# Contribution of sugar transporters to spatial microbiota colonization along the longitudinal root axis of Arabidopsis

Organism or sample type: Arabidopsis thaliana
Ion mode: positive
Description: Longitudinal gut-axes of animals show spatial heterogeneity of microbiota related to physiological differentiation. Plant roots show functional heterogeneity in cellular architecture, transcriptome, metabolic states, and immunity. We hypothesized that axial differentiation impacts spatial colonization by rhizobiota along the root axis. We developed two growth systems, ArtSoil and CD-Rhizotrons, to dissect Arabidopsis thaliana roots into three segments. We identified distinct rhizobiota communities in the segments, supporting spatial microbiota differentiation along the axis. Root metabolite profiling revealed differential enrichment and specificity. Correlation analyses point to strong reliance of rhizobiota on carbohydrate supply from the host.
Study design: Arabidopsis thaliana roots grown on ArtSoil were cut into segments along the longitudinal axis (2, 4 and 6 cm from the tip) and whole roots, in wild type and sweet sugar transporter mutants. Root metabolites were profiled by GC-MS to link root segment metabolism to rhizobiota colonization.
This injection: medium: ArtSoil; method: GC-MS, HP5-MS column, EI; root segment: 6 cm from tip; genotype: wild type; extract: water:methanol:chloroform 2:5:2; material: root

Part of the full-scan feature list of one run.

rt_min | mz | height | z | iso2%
5.22 | 119.039 | 3.3e3 | - | -
5.22 | 204.107 | 2.6e3 | - | -
5.22 | 159.089 | 5.3e3 | - | -
5.23 | 140.036 | 1.2e4 | - | -
5.23 | 103.060 | 1.2e4 | - | -
5.23 | 120.067 | 1.1e4 | - | -
5.23 | 118.052 | 1.1e4 | - | -
5.23 | 90.038 | 8.0e3 | - | -
5.23 | 71.988 | 3.1e3 | - | -
5.23 | 104.001 | 2.5e3 | - | -
5.24 | 100.020 | 8.6e3 | - | -
5.24 | 143.018 | 6.7e3 | 1 | 7
5.24 | 87.047 | 2.7e3 | - | -
5.25 | 133.049 | 4.8e3 | - | -
5.26 | 216.073 | 9.1e3 | - | -
5.26 | 91.037 | 4.4e3 | - | -
5.26 | 113.051 | 3.0e3 | - | -
5.26 | 60.029 | 1.9e4 | - | -
5.26 | 119.079 | 1.8e4 | - | -
5.26 | 177.111 | 1.8e4 | 1 | -
5.26 | 72.040 | 1.8e4 | - | -
5.26 | 157.063 | 1.7e4 | - | -
5.26 | 125.036 | 1.4e4 | - | -
5.26 | 156.056 | 1.3e4 | - | -
5.26 | 61.015 | 1.3e4 | - | -
5.26 | 123.041 | 1.2e4 | - | -
5.26 | 63.008 | 1.1e4 | - | -
5.26 | 96.011 | 9.9e3 | - | -
5.26 | 104.056 | 9.7e3 | - | -
5.26 | 105.031 | 6.3e3 | - | -
5.26 | 87.054 | 5.8e3 | - | -
5.26 | 117.059 | 5.7e3 | - | -
5.26 | 70.023 | 4.9e3 | - | -
5.26 | 120.085 | 4.7e3 | - | -
5.26 | 102.038 | 4.2e3 | - | -
5.26 | 124.055 | 4.1e3 | - | -
5.26 | 83.027 | 3.4e3 | - | -
5.26 | 231.085 | 3.3e3 | - | -
5.26 | 71.032 | 3.2e3 | - | -
5.26 | 181.086 | 3.2e3 | - | -
5.26 | 192.122 | 3.1e3 | - | -
5.26 | 137.056 | 2.5e3 | - | -
5.27 | 132.056 | 2.8e3 | - | -
5.27 | 78.098 | 2.3e3 | - | -
5.27 | 100.012 | 5.4e3 | - | -
5.28 | 150.057 | 3.2e3 | - | -
5.28 | 191.120 | 1.8e4 | - | -
5.28 | 103.057 | 4.5e3 | - | -
5.28 | 150.059 | 2.9e3 | - | -
5.29 | 127.028 | 9.1e3 | - | -
5.29 | 283.205 | 3.2e3 | - | -
5.29 | 176.098 | 3.0e3 | - | -
5.29 | 284.059 | 1.6e4 | - | -
5.29 | 267.028 | 1.6e4 | - | -
5.29 | 251.004 | 1.3e4 | 1 | 15
5.29 | 125.002 | 6.4e3 | - | -
5.29 | 208.041 | 6.2e3 | - | -
5.29 | 119.040 | 5.8e3 | - | -
5.29 | 126.021 | 5.7e3 | - | -
5.29 | 234.980 | 4.6e3 | - | -
5.29 | 285.056 | 4.5e3 | - | -
5.29 | 178.999 | 4.4e3 | - | -
5.29 | 117.023 | 4.3e3 | - | -
5.29 | 102.970 | 4.2e3 | - | -
5.29 | 193.992 | 4.1e3 | - | -
5.29 | 299.072 | 3.1e3 | 1 | -
5.29 | 268.028 | 3.0e3 | - | -
5.29 | 87.049 | 2.6e3 | - | -
5.30 | 131.043 | 1.8e4 | - | -
5.30 | 73.126 | 1.6e4 | - | -
5.30 | 175.047 | 1.6e4 | - | -
5.30 | 189.028 | 1.5e4 | 1 | -
5.30 | 176.992 | 6.6e3 | - | -
5.30 | 115.008 | 5.0e3 | - | -
5.30 | 162.976 | 4.4e3 | - | -
5.30 | 209.036 | 4.0e3 | - | -
5.30 | 203.009 | 3.9e3 | - | -
5.30 | 119.001 | 3.8e3 | - | -
5.30 | 176.046 | 3.6e3 | - | -
5.30 | 159.121 | 3.6e3 | - | -
5.30 | 194.990 | 3.6e3 | - | -
5.30 | 133.518 | 3.5e3 | - | -
5.30 | 103.005 | 3.3e3 | - | -
5.30 | 164.983 | 2.9e3 | - | -
5.30 | 86.996 | 2.3e3 | - | -
5.30 | 262.124 | 1.1e4 | - | -
5.30 | 174.051 | 3.9e3 | - | -
5.30 | 222.224 | 2.8e3 | - | -
5.31 | 140.036 | 2.5e3 | - | -
5.32 | 160.049 | 7.0e3 | - | -
5.36 | 144.087 | 2.8e3 | - | -
5.36 | 133.044 | 2.9e3 | - | -
5.37 | 89.044 | 1.6e4 | - | -
5.37 | 119.078 | 5.4e3 | - | -
5.38 | 159.112 | 2.5e3 | - | -
5.40 | 156.089 | 2.5e3 | - | -
5.41 | 133.045 | 3.0e3 | - | -
5.42 | 235.108 | 4.5e3 | 1 | 17
5.44 | 117.076 | 8.4e3 | - | -
5.44 | 89.045 | 1.9e4 | 1 | 10
5.44 | 69.072 | 9.6e3 | - | -
5.44 | 83.088 | 2.4e3 | - | -
5.45 | 84.096 | 3.7e3 | - | -
5.46 | 133.049 | 2.8e3 | - | -
5.46 | 70.017 | 3.0e3 | - | -
5.46 | 83.009 | 1.7e4 | - | -
5.46 | 85.025 | 7.6e3 | - | -
5.46 | 84.029 | 6.4e3 | - | -
5.46 | 98.032 | 4.5e3 | - | -
5.46 | 99.039 | 2.6e3 | - | -
5.50 | 116.056 | 9.5e3 | - | -
5.50 | 144.053 | 7.3e3 | 1 | -
5.50 | 88.024 | 4.5e3 | - | -
5.50 | 129.043 | 2.8e3 | - | -
5.50 | 100.060 | 4.3e3 | - | -
5.52 | 191.009 | 3.1e3 | - | -
5.53 | 265.029 | 1.1e4 | 1 | 20
5.53 | 192.993 | 3.5e3 | 1 | -
5.55 | 67.056 | 9.8e3 | 1 | -
5.55 | 82.080 | 9.2e3 | - | -
5.55 | 83.088 | 7.2e3 | - | -
5.56 | 69.072 | 1.0e4 | - | -
5.56 | 84.095 | 4.0e3 | - | -
5.56 | 61.013 | 1.6e4 | - | -
5.56 | 150.057 | 2.5e3 | - | -
5.56 | 119.080 | 1.8e4 | 1 | 4
5.56 | 105.056 | 3.7e3 | - | -
5.56 | 160.088 | 2.7e3 | - | -
5.57 | 100.024 | 2.7e3 | - | -
5.59 | 77.104 | 4.0e3 | - | -
5.64 | 207.040 | 9.8e3 | 1 | 14
5.66 | 129.042 | 4.2e3 | - | -
5.66 | 131.039 | 8.9e3 | - | -
5.66 | 131.070 | 4.8e3 | - | -
5.66 | 154.110 | 4.8e3 | - | -
5.66 | 140.093 | 3.4e3 | - | -
5.66 | 155.117 | 3.2e3 | - | -
5.69 | 131.043 | 9.7e3 | - | -
5.71 | 131.040 | 9.0e3 | - | -
5.71 | 102.075 | 6.4e3 | - | -
5.72 | 89.044 | 2.5e3 | - | -
5.74 | 150.072 | 2.6e3 | - | -
5.75 | 160.085 | 1.9e4 | 1 | 4
5.75 | 86.062 | 1.6e4 | 1 | -
5.75 | 75.107 | 1.2e4 | - | -
5.75 | 142.073 | 9.1e3 | 1 | 10
5.75 | 89.039 | 4.4e3 | - | -
5.75 | 116.057 | 3.3e3 | - | -
5.75 | 174.101 | 2.8e3 | - | -
5.75 | 100.060 | 2.7e3 | - | -
5.76 | 131.091 | 2.0e4 | - | -
5.81 | 88.060 | 5.0e3 | - | -
5.81 | 89.046 | 3.0e3 | - | -
5.81 | 160.107 | 3.0e3 | 1 | -
5.82 | 168.081 | 2.7e3 | - | -
5.82 | 100.024 | 2.3e3 | - | -
5.83 | 167.081 | 1.5e4 | - | -
5.83 | 122.010 | 1.1e4 | 1 | -
5.83 | 97.050 | 3.9e3 | - | -
5.83 | 83.034 | 2.6e3 | - | -
5.83 | 95.034 | 2.4e3 | - | -
5.83 | 137.033 | 2.8e3 | - | -
5.85 | 226.051 | 3.7e3 | - | -
5.85 | 225.051 | 1.8e4 | - | -
5.85 | 279.082 | 1.1e4 | 1 | -
5.85 | 247.018 | 9.1e3 | - | -
5.85 | 263.050 | 6.0e3 | - | -
5.85 | 189.029 | 5.3e3 | - | -
5.85 | 176.994 | 4.0e3 | - | -
5.85 | 265.061 | 3.7e3 | 1 | 23
5.85 | 211.029 | 3.2e3 | - | -
5.85 | 248.020 | 2.8e3 | - | -
5.86 | 281.075 | 2.6e3 | - | -
5.87 | 154.037 | 7.0e3 | - | -
5.97 | 207.039 | 1.9e4 | 1 | 18
5.97 | 295.113 | 4.5e3 | - | -
5.97 | 89.044 | 2.8e3 | - | -
5.98 | 174.064 | 1.1e4 | - | -
5.98 | 74.020 | 3.6e3 | - | -
6.02 | 151.061 | 6.0e3 | 1 | 9
6.02 | 71.088 | 5.0e3 | - | -
6.02 | 85.104 | 2.4e3 | - | -
6.05 | 133.020 | 9.5e3 | - | -
6.05 | 265.061 | 6.8e3 | 1 | 15
6.05 | 133.050 | 6.5e3 | - | -
6.05 | 211.029 | 5.7e3 | - | -
6.05 | 162.976 | 3.8e3 | - | -
6.05 | 205.059 | 3.4e3 | - | -
6.05 | 119.037 | 3.1e3 | - | -
6.05 | 164.991 | 2.8e3 | - | -
6.05 | 299.108 | 2.5e3 | - | -
6.06 | 247.018 | 1.7e4 | 1 | 24
6.06 | 210.035 | 1.7e4 | - | -
6.06 | 263.049 | 1.3e4 | - | -
6.06 | 189.029 | 1.0e4 | 1 | -
6.06 | 298.112 | 7.2e3 | - | -
6.06 | 176.994 | 6.6e3 | - | -
6.06 | 117.024 | 5.2e3 | - | -
6.06 | 203.044 | 4.0e3 | 1 | -
6.06 | 119.003 | 3.5e3 | - | -
